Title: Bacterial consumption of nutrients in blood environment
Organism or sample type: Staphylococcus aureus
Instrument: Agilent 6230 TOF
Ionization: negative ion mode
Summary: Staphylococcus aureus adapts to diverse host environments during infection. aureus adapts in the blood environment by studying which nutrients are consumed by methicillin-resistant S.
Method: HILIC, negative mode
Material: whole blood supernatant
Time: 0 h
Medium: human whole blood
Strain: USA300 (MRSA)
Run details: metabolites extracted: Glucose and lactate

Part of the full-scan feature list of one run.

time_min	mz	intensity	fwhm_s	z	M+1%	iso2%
11.97	270.955	5.7e4	21	1	17	94
11.99	233.028	6.4e5	112	1	10	-
11.99	142.981	3.7e5	29	1	8	-
11.99	140.985	1.4e5	77	1	8	-
12.01	210.968	5.6e5	20	1	9	-
12.01	82.972	1.3e5	128	-	-	-
12.01	208.972	9.9e4	21	1	10	-
12.02	61.989	5.9e5	14	-	-	-
12.02	80.975	3.6e5	128	-	-	-
12.02	146.967	1.3e5	13	-	-	-
12.02	134.866	8.4e4	9	-	-	-
12.04	197.962	3.3e5	15	1	4	-
12.04	132.867	7.3e4	10	-	-	-
12.04	132.952	4.7e4	9	-	-	-
12.06	982.989	1.3e5	34	1	23	4
12.06	170.943	6.3e4	12	-	-	-
12.11	160.840	1.1e5	7	-	-	-
12.11	162.837	9.5e4	7	-	-	-
12.14	170.863	1.6e5	5	1	11	-
12.14	158.978	1.5e5	45	-	-	-
12.26	174.827	1.5e5	27	-	-	-
12.27	170.832	3.9e5	27	-	-	-
12.27	172.830	3.2e5	27	-	-	-
12.27	168.835	2.7e5	27	-	-	-
12.27	288.935	9.9e4	34	-	-	-
12.39	304.912	1.4e5	36	1	9	-
12.39	434.870	5.7e4	33	1	13	10
12.41	136.870	1.0e5	26	1	9	70
12.42	180.861	2.8e5	25	1	9	68
12.42	178.863	2.2e5	26	-	-	-
12.42	134.873	9.8e4	26	-	-	-
12.42	184.856	7.7e4	25	-	-	-
12.42	188.892	4.8e4	14	-	-	-
12.42	190.891	4.3e4	8	-	-	-
12.54	174.955	4.2e5	57	-	-	-
12.55	178.973	6.9e4	36	1	5	-
12.60	206.967	8.0e4	34	-	-	-
12.64	232.950	7.5e4	43	-	-	-
12.69	180.972	5.7e5	30	1	4	-
12.69	152.977	9.6e4	31	-	-	-
12.74	154.973	4.5e5	30	1	3	-
12.75	256.948	7.8e4	37	1	10	-
12.77	230.955	3.6e5	35	1	8	-
12.77	128.973	7.6e4	23	-	-	-
12.79	214.960	3.0e5	27	1	8	12
12.79	188.960	1.4e5	29	-	-	-
12.80	204.956	1.6e5	44	1	8	-
12.82	280.937	1.1e5	35	-	-	-
12.82	240.955	5.1e4	26	1	12	-
12.84	264.942	2.2e5	31	1	12	34
12.84	282.936	8.4e4	52	1	11	-
12.84	290.941	6.3e4	39	-	-	-
12.95	160.841	4.4e4	19	-	-	-
13.00	238.943	8.1e4	27	1	12	-
13.05	222.951	7.4e4	32	-	-	-
13.05	274.947	4.9e4	34	-	-	-
13.05	240.949	4.5e4	14	-	-	-
13.07	298.936	5.9e4	40	-	-	-
15.25	182.030	4.4e4	160	-	-	-
16.10	96.960	1.2e5	221	-	-	-
